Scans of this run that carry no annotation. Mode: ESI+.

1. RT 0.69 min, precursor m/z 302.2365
[105.0419,3], [121.0742,2], [133.0799,2], [134.0727,2], [135.0812,2], [145.0791,3], [157.0776,2], [158.0742,5], [159.0845,2], [172.0925,13], [173.0968,2], [183.0964,3], [185.0970,2], [186.1091,14], [199.1176,2], [214.1420,12], [215.1447,2], [232.1531,11], [244.1557,3], [278.0608,2], [300.1922,2], [302.2362,100]

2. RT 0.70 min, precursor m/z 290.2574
[79.0232,1], [84.9285,1], [97.0725,2], [105.0442,2], [112.0615,2], [119.0613,1], [136.9503,3], [136.9792,1], [148.0000,3], [152.1196,1], [154.9643,2], [156.9384,1], [170.9364,1], [185.1562,1], [194.0444,1], [197.0649,1], [232.0957,8], [233.1036,2], [234.0910,1], [288.1602,12], [290.2565,100]

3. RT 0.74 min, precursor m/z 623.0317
[269.9231,4], [287.9358,3], [289.9312,6], [290.9148,4], [291.9267,3], [331.9448,10], [351.9513,7], [353.9469,4], [393.9636,19], [395.9597,4], [413.9706,11], [415.9660,12], [455.9836,15], [457.9803,6], [475.9897,17], [477.9855,30], [478.9854,4], [540.0037,86], [541.0059,11], [558.0147,27], [623.0317,100]

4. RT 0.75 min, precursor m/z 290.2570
[60.0472,4], [71.0186,2], [83.0579,3], [95.0580,5], [97.0729,8], [112.0612,2], [115.9357,4], [121.0739,3], [125.0806,2], [136.9523,8], [137.1090,2], [152.9227,4], [154.9621,4], [163.0454,2], [170.9334,3], [191.0710,2], [192.0751,2], [207.8822,3], [232.0927,3], [288.1617,4], [288.2406,46], [290.2568,100]

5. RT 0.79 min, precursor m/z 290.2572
[60.0477,3], [69.0380,2], [83.0548,2], [95.0561,2], [97.0739,6], [105.0433,2], [115.9316,2], [136.9513,6], [152.9231,6], [154.9595,2], [170.9356,2], [186.9066,2], [231.1535,2], [241.0176,2], [260.1904,2], [288.2380,17], [290.2569,100]

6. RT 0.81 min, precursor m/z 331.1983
[93.0411,3], [105.0433,10], [107.0583,3], [136.0373,7], [136.9526,3], [137.0395,6], [147.0951,3], [148.9903,3], [152.9273,3], [169.0824,3], [180.9622,3], [193.0943,3], [212.1116,3], [212.9301,4], [215.0919,4], [216.0685,3], [257.1126,3], [270.2124,3], [290.1133,3], [329.1126,4], [329.1853,12], [331.1998,100]

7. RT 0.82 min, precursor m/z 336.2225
[79.0249,2], [103.0274,3], [105.0432,60], [106.0454,5], [145.0788,2], [172.0905,3], [186.1096,3], [214.1411,3], [232.1568,3], [336.2229,100]

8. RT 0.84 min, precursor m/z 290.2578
[74.8985,6], [84.9304,10], [95.0582,5], [114.8916,6], [116.9440,7], [118.9652,6], [136.9521,12], [136.9792,5], [152.9223,11], [154.9613,12], [158.9041,5], [170.9339,6], [172.9768,8], [194.9475,5], [210.1629,5], [228.1730,5], [232.9109,4], [288.2392,7], [290.2555,100]

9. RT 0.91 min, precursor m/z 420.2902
[100.0836,3], [144.0777,5], [152.9234,3], [155.9102,3], [170.9364,7], [236.1333,13], [243.9313,2], [259.1790,3], [364.0014,7], [365.9892,3], [379.0222,5], [380.0243,3], [391.0006,4], [391.9987,12], [392.9966,4], [393.9948,4], [402.2830,3], [406.0150,6], [407.0182,43], [408.0227,9], [409.0197,20], [420.2900,100]

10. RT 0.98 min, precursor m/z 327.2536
[79.0223,4], [81.0393,4], [83.0572,5], [93.0404,4], [95.0579,4], [102.0275,15], [105.0443,3], [107.0584,19], [114.0302,9], [140.0480,15], [149.1117,10], [152.9241,13], [166.0636,4], [170.9374,8], [180.0814,22], [244.9021,3], [250.1659,24], [268.1771,100], [269.1790,16], [327.2558,4]

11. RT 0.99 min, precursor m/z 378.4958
[115.9349,10], [130.9765,13], [133.9477,6], [162.8973,8], [162.9527,7], [208.9651,5], [240.8918,5], [287.9305,8], [311.1864,5], [339.1827,100], [340.1870,10], [347.1949,5], [357.1957,14], [376.2094,11]

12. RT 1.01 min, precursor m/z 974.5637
[150.0691,22], [181.1144,12], [209.1119,25], [229.9863,7], [243.1018,9], [308.1519,7], [386.2006,93], [387.2041,17], [388.2060,5], [498.0960,14], [500.0926,20], [571.3488,5], [644.0073,7], [953.3475,6], [954.3378,6], [955.3422,18], [956.3380,7], [956.5503,100], [957.5550,67], [958.5618,17], [959.5645,8], [974.5644,12]

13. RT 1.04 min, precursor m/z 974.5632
[150.0692,17], [181.1117,9], [209.1108,29], [243.0976,12], [355.1768,10], [357.1975,15], [386.2001,94], [387.2073,15], [498.0974,7], [500.0938,7], [644.0110,11], [681.3752,6], [748.4299,9], [816.4833,6], [821.4622,5], [840.4734,5], [953.3513,6], [955.3464,7], [956.5497,100], [957.5493,62], [958.5609,9], [974.5524,6]

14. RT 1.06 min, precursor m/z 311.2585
[79.0243,8], [81.0399,6], [86.0309,14], [93.0419,8], [95.0578,7], [98.0327,8], [107.0583,16], [121.0761,3], [124.0510,9], [136.9500,5], [149.1098,7], [164.0859,14], [234.1692,16], [252.1815,100], [253.1858,12]

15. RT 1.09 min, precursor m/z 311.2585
[79.0251,9], [81.0399,6], [86.0304,10], [91.0258,3], [93.0416,10], [95.0566,6], [98.0329,11], [107.0585,15], [121.0759,4], [122.0353,4], [124.0518,8], [136.9521,5], [149.1102,5], [154.9625,3], [164.0862,18], [164.1219,3], [234.1691,17], [235.1737,4], [252.1809,100], [253.1851,15]

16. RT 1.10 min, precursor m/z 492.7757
[114.0658,12], [135.0448,5], [136.0901,6], [140.1201,9], [142.0639,25], [150.0693,100], [151.0759,11], [181.1133,14], [186.1288,10], [209.1128,6], [218.1371,9], [252.1457,7], [261.1494,6], [270.1514,5], [331.6951,12], [333.6930,5], [363.2220,12], [386.1981,5], [453.2548,5], [478.7738,27], [479.2749,16], [479.7704,7]

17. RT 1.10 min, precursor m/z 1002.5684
[150.0742,2], [151.0762,1], [209.1105,1], [383.2112,1], [386.2027,6], [387.2044,3], [420.1857,1], [528.2540,1], [622.0291,1], [644.0172,1], [645.6694,1], [967.5587,1], [984.5587,21], [985.5629,9], [986.5648,4], [1002.5690,100]

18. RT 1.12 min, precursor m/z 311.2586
[79.0235,18], [81.0392,9], [86.0309,19], [87.0353,5], [93.0417,15], [95.0561,5], [98.0322,16], [105.0441,7], [107.0587,25], [121.0784,6], [124.0506,10], [136.9503,30], [149.1092,16], [152.0802,6], [154.9630,13], [156.8704,5], [164.0854,35], [174.8804,5], [234.1699,21], [248.8789,6], [252.1815,100], [253.1843,22]

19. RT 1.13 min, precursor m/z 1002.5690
[150.0693,6], [386.1953,7], [622.0204,3], [644.0074,4], [711.7950,2], [849.6182,2], [958.5356,4], [984.5637,22], [985.5701,13], [990.5344,5], [1002.5666,100]

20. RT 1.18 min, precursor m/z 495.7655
[72.0499,5], [84.0504,6], [114.0655,14], [120.0562,7], [129.0783,9], [142.0631,24], [150.0692,100], [151.0728,20], [167.0624,5], [174.1075,5], [185.0735,6], [187.1007,5], [215.1002,28], [243.0957,18], [261.1443,6], [262.1470,6], [295.1545,9], [307.1641,6], [344.1762,6], [393.7211,5], [423.2243,7], [425.2285,6]

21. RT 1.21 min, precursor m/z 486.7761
[112.0604,7], [114.0661,10], [142.0628,22], [150.0692,100], [151.0724,8], [178.0672,11], [206.0608,5], [240.1304,12], [243.1182,6], [263.1660,6], [274.1379,6], [291.1584,11], [325.2332,7], [341.6857,6], [359.6879,7], [384.2376,8], [391.2016,6], [409.1931,6], [430.2338,7], [430.7313,12], [442.2385,6], [485.1105,18]

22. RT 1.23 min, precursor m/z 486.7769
[114.0676,5], [115.0593,6], [121.0384,4], [142.0640,14], [150.0686,100], [151.0731,9], [178.0675,4], [179.0640,6], [240.1317,6], [268.1177,9], [274.1387,8], [274.9046,4], [307.1515,4], [308.1497,5], [332.6859,9], [341.6879,10], [409.2010,9], [430.2321,12], [430.7323,5], [442.2350,6], [477.7774,4], [485.1040,12]

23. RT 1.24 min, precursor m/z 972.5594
[150.0697,2], [158.9462,3], [295.1546,4], [353.1596,3], [355.1746,5], [356.1881,3], [357.1932,6], [386.2004,5], [387.1977,2], [409.2013,2], [411.0764,2], [489.0266,2], [644.0093,8], [932.8368,2], [955.5339,5], [957.5520,3], [972.5596,100]

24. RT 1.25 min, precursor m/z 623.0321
[269.9234,4], [287.9338,4], [289.9303,6], [291.9268,4], [331.9438,10], [333.9397,4], [351.9513,8], [353.9471,4], [373.9574,4], [393.9631,18], [413.9710,12], [415.9657,10], [455.9825,18], [457.9803,5], [475.9898,18], [477.9860,31], [478.9852,4], [540.0038,87], [541.0080,10], [558.0153,26], [623.0319,100]

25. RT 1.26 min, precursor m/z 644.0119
[325.1984,7], [327.1048,7], [327.2209,12], [331.1772,7], [341.1976,8], [351.9624,7], [372.8826,6], [427.8329,6], [485.1529,6], [490.8650,7], [520.1837,6], [562.0147,6], [602.0245,26], [604.0286,6], [622.0248,19], [639.9745,6], [644.0098,100]

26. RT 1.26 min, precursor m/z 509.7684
[72.0499,9], [114.0647,18], [142.0629,38], [150.0688,100], [151.0715,11], [174.1063,8], [187.1047,6], [215.1005,11], [220.1156,11], [243.0987,10], [269.1381,7], [295.1497,9], [308.1165,8], [339.6783,8], [348.6831,14], [350.6840,9], [412.2204,19], [412.7198,7], [425.7373,7], [486.7615,7], [495.7686,32], [496.2707,25]

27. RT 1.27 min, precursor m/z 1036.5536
[150.0687,2], [243.0942,1], [420.1865,6], [421.1866,2], [482.2685,1], [599.3543,1], [644.0103,1], [974.5149,1], [975.5197,1], [992.5030,1], [1018.5397,18], [1019.5465,9], [1020.5502,3], [1021.5592,1], [1036.5532,100]

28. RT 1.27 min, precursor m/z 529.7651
[114.0664,6], [120.0601,3], [142.0650,9], [150.0704,28], [151.0739,7], [167.0645,4], [215.1005,5], [229.9855,3], [243.0968,3], [392.1916,3], [409.7023,3], [498.7416,5], [499.7585,4], [506.7693,5], [507.2581,9], [507.7521,5], [509.2597,4], [520.7598,52], [521.2625,35], [521.7593,10], [522.2605,3], [529.7652,100]

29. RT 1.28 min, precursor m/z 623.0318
[269.9225,4], [287.9352,3], [289.9309,6], [290.9156,4], [331.9435,9], [351.9513,7], [353.9467,3], [393.9634,19], [395.9596,3], [413.9710,11], [415.9663,11], [455.9828,13], [457.9789,5], [475.9897,19], [477.9845,31], [478.9797,4], [540.0042,83], [541.0063,10], [558.0140,26], [623.0314,100]

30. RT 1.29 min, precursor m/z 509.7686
[114.0664,31], [142.0633,38], [150.0695,100], [151.0732,19], [215.0992,16], [220.1167,26], [252.1255,7], [287.1483,25], [308.1207,9], [308.1523,7], [336.6885,9], [348.6870,25], [349.1924,10], [350.6808,13], [407.2279,12], [412.2173,15], [412.7214,15], [454.2503,9], [486.7610,8], [495.7697,28], [496.2734,29], [496.7724,8]

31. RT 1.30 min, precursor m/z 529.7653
[112.0598,5], [114.0660,10], [141.0418,4], [142.0608,4], [150.0679,16], [158.0939,8], [212.0717,6], [262.9150,4], [308.1138,4], [308.1491,4], [324.1588,5], [391.6910,6], [419.1750,4], [420.1964,6], [438.2344,5], [482.2664,5], [499.2425,5], [506.7565,7], [520.7610,43], [521.2637,25], [521.7573,6], [529.7674,100]

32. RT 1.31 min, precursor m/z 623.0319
[269.9227,4], [289.9318,6], [290.9159,4], [331.9437,10], [351.9511,7], [353.9473,4], [393.9632,18], [413.9701,11], [415.9661,11], [455.9818,16], [457.9773,6], [475.9898,18], [477.9851,30], [478.9804,4], [540.0038,82], [541.0066,8], [558.0159,26], [623.0314,100]

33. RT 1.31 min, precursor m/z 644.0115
[341.1906,5], [354.8790,6], [367.1462,6], [452.8982,5], [602.0217,24], [603.0338,8], [622.0259,7], [644.0099,100]

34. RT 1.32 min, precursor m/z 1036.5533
[150.0677,4], [185.0698,1], [243.1018,1], [308.1472,2], [339.1851,1], [413.2507,1], [420.1885,6], [482.2757,1], [644.0082,2], [992.5692,1], [1017.5385,1], [1018.5411,14], [1019.5449,12], [1020.5621,4], [1036.5515,100]

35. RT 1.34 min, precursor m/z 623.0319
[287.9355,4], [289.9313,7], [331.9445,9], [351.9508,7], [353.9469,4], [393.9644,18], [413.9717,12], [415.9662,12], [455.9826,17], [457.9784,5], [475.9902,17], [477.9845,32], [540.0042,85], [541.0068,9], [558.0150,26], [623.0321,100]

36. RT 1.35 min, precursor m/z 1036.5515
[157.0619,5], [420.1898,11], [644.0136,12], [650.7688,6], [1018.5474,20], [1019.5203,9], [1036.5582,100]

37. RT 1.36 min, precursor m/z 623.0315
[269.9231,4], [287.9358,4], [289.9310,6], [331.9428,10], [351.9515,7], [353.9482,4], [373.9565,4], [393.9647,19], [413.9706,13], [415.9658,12], [455.9831,17], [457.9797,5], [475.9898,20], [477.9851,33], [540.0040,89], [541.0070,9], [558.0152,29], [623.0316,100]

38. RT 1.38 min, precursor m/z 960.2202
[243.0941,5], [259.1159,4], [339.1839,59], [340.1902,14], [341.1982,39], [342.2066,8], [343.2155,6], [357.1945,11], [420.1856,9], [644.0104,100], [645.0111,25]

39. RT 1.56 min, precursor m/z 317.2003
[81.0396,18], [84.9296,30], [107.0585,48], [119.0594,37], [121.0386,17], [131.0612,30], [133.0764,22], [135.0566,19], [135.0944,20], [143.0631,22], [145.0782,34], [147.0975,19], [157.0811,24], [159.0951,21], [161.0738,15], [161.1102,30], [162.9523,100], [173.1114,23], [175.0896,15], [180.9650,73], [185.1107,17], [211.1304,18]

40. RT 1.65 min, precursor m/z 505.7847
[70.0350,20], [140.0831,68], [140.1189,11], [150.0686,100], [151.0717,19], [168.0833,30], [181.1146,12], [274.1314,16], [292.8633,13], [335.6982,8], [336.2010,11], [344.7022,14], [359.1983,8], [363.2157,8], [396.9431,8], [408.2376,27], [491.7906,33], [492.2859,35], [496.7829,11], [497.2791,9], [497.7806,8], [505.7834,10]

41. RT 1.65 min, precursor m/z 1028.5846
[150.0680,2], [158.9436,1], [386.1971,3], [420.1853,1], [644.0161,2], [983.5751,1], [993.5547,1], [1008.5790,1], [1010.5779,14], [1011.5778,5], [1012.5964,5], [1016.5629,2], [1028.5842,100]

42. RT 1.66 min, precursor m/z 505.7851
[112.0586,12], [140.0840,83], [141.0865,13], [142.0642,8], [150.0684,100], [153.1191,8], [168.0797,28], [181.1160,15], [209.1094,10], [269.1342,9], [275.1299,8], [336.7048,9], [344.7043,20], [394.2382,9], [394.7337,9], [408.2336,26], [408.7368,16], [482.7827,12], [491.7862,20], [492.2828,12], [496.7720,13], [505.7849,10]

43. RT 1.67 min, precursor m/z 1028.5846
[150.0680,1], [168.0834,1], [209.1078,2], [339.1829,2], [341.1830,1], [386.2038,3], [420.1828,3], [548.3118,1], [608.3378,1], [644.0023,2], [761.4332,1], [1010.5772,13], [1011.4902,1], [1011.5848,8], [1012.5731,2], [1016.5543,5], [1028.5858,100]

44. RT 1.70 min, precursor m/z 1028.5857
[150.0680,3], [158.9411,2], [215.0975,3], [243.0977,6], [325.2056,2], [382.8856,2], [386.2072,3], [420.1859,12], [1010.5800,12], [1011.5704,8], [1012.5731,3], [1013.5958,3], [1016.5642,21], [1028.5846,100]

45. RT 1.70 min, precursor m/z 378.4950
[115.9307,6], [130.9806,6], [131.0638,6], [180.9608,9], [211.1334,6], [247.9199,7], [248.9757,7], [256.9196,7], [259.7252,7], [310.9214,6], [329.1959,6], [339.1835,100], [340.1854,19], [343.0500,6], [357.1995,16], [358.2022,8]

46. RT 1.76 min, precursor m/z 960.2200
[158.9424,6], [339.1841,72], [339.3015,3], [340.1839,12], [341.1989,42], [342.2020,8], [343.2111,4], [355.0607,8], [357.1954,12], [358.1969,3], [622.0250,3], [644.0109,100], [645.0117,13], [742.7092,3]

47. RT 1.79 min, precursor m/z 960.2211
[158.9426,6], [299.0590,3], [339.1827,94], [340.1838,17], [341.1980,47], [342.2007,8], [343.2130,9], [357.1989,11], [644.0123,100], [645.0131,32]

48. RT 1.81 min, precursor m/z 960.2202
[140.0435,3], [158.9422,4], [226.9305,3], [325.2015,3], [339.1830,65], [340.1840,12], [341.1999,36], [342.2027,5], [343.2213,5], [357.1946,16], [358.1916,4], [622.0331,4], [644.0100,100], [645.0129,14], [666.7629,3]

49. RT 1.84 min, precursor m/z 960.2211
[158.9417,5], [339.1827,77], [340.1809,11], [341.1986,32], [342.2004,4], [357.1912,12], [358.1966,6], [628.7595,3], [644.0122,100], [645.0143,17], [664.7717,3]

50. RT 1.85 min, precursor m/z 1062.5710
[269.1385,1], [334.1693,1], [420.1824,4], [444.9690,1], [644.0051,2], [742.3681,1], [1000.5259,1], [1017.5704,1], [1018.5495,1], [1019.5529,1], [1027.5264,1], [1044.5585,18], [1045.5662,9], [1046.5634,4], [1062.5699,100]

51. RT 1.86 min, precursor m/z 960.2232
[337.1718,5], [339.1834,72], [340.1890,20], [341.1984,52], [342.2012,6], [343.2151,5], [357.1937,15], [644.0140,100], [645.0127,13]

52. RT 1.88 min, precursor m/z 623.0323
[269.9234,4], [289.9312,5], [331.9432,10], [351.9509,6], [393.9635,17], [413.9701,11], [415.9650,11], [455.9826,17], [457.9782,6], [475.9897,17], [477.9858,31], [540.0041,82], [541.0072,9], [558.0162,26], [623.0319,100]

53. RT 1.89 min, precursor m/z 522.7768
[70.0339,13], [140.0837,100], [141.0877,16], [150.0696,78], [168.0819,60], [169.0820,9], [215.1007,11], [220.1188,10], [243.0981,12], [352.6863,13], [360.1812,8], [361.7019,17], [362.1990,10], [411.2298,15], [411.7343,8], [420.2362,17], [425.2270,31], [425.7247,21], [499.7746,15], [508.7770,41], [509.2786,19], [513.7743,8]

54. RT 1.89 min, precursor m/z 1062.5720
[150.0701,1], [158.9481,1], [168.0808,1], [243.1016,1], [334.1583,1], [420.1848,4], [421.1852,1], [508.2872,2], [622.0253,1], [644.0181,2], [1016.5728,1], [1018.5308,1], [1044.5582,16], [1045.5658,8], [1046.5640,3], [1060.2526,1], [1062.5718,100]

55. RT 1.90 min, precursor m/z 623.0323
[269.9238,4], [289.9322,7], [290.9146,5], [331.9438,11], [351.9515,9], [353.9472,4], [393.9646,20], [413.9703,13], [415.9671,13], [455.9828,18], [457.9792,5], [475.9900,21], [477.9854,37], [478.9820,4], [540.0045,91], [541.0076,10], [558.0155,29], [623.0322,100]

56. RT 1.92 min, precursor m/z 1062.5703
[150.0695,3], [168.0833,1], [243.1031,1], [339.1869,1], [420.1866,4], [421.1888,1], [473.2628,1], [508.2878,1], [644.0086,1], [751.3996,1], [759.4023,1], [837.8270,1], [1016.5500,2], [1044.4575,1], [1044.5576,13], [1045.5679,6], [1046.5648,4], [1059.2581,1], [1060.5422,1], [1062.5704,100]

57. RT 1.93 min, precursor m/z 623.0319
[269.9236,4], [289.9314,6], [290.9169,4], [331.9444,10], [351.9519,6], [353.9491,4], [393.9644,21], [413.9703,11], [415.9674,11], [455.9835,16], [457.9778,5], [475.9895,17], [477.9859,30], [478.9849,4], [540.0038,86], [541.0080,10], [558.0151,27], [623.0321,100]

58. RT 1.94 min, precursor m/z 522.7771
[70.0323,13], [140.0837,59], [150.0698,100], [168.0802,45], [169.0836,8], [215.1017,7], [220.1155,15], [269.1387,11], [308.1185,8], [341.6796,8], [352.6923,11], [354.1948,9], [361.6930,21], [399.2149,8], [420.7419,8], [425.2313,37], [425.7286,13], [500.2779,9], [508.7802,29], [509.2813,10], [513.7672,16], [522.7775,9]

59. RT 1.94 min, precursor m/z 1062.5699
[150.0715,1], [168.0816,1], [243.1054,1], [420.1932,2], [421.1898,2], [508.2812,1], [644.0176,1], [1016.5696,1], [1017.5613,1], [1019.5330,1], [1027.5490,1], [1044.4551,1], [1044.5575,16], [1045.5604,9], [1046.5563,2], [1047.5636,1], [1058.4385,1], [1059.2731,1], [1059.4285,2], [1060.2484,1], [1060.4193,1], [1062.5688,100]

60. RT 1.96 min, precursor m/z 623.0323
[289.9319,5], [291.9265,4], [329.9487,4], [331.9442,10], [351.9520,7], [353.9471,4], [373.9556,4], [393.9642,18], [413.9713,11], [415.9668,12], [455.9827,16], [457.9802,5], [475.9911,19], [477.9862,33], [478.9864,4], [540.0040,88], [541.0070,9], [558.0151,28], [623.0320,100]

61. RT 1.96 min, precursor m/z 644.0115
[325.2040,9], [327.2067,6], [341.1885,5], [357.2008,5], [457.4670,5], [561.6913,6], [602.0198,21], [622.0169,5], [644.0104,100]

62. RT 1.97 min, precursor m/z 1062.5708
[100.9741,1], [140.0842,1], [243.0983,1], [339.1805,2], [341.1951,1], [420.1834,5], [421.1889,2], [506.1987,1], [624.7151,1], [644.0221,1], [1044.5599,12], [1045.5702,10], [1046.5723,3], [1058.4095,2], [1058.6553,2], [1059.4271,3], [1060.2496,1], [1060.4423,1], [1060.5137,2], [1062.5714,100]

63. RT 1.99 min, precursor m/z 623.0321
[269.9242,4], [289.9317,6], [290.9161,3], [331.9443,12], [351.9510,8], [393.9632,18], [395.9621,4], [413.9710,11], [415.9674,12], [455.9831,16], [457.9785,5], [475.9897,20], [477.9861,32], [540.0043,83], [541.0060,10], [558.0159,27], [623.0322,100]

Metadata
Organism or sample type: Cyanobacteria
Acquired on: maXis
Method: C18 reversed phase, ESI, maXis Q-TOF
Project: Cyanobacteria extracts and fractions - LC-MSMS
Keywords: Cyanobacteria
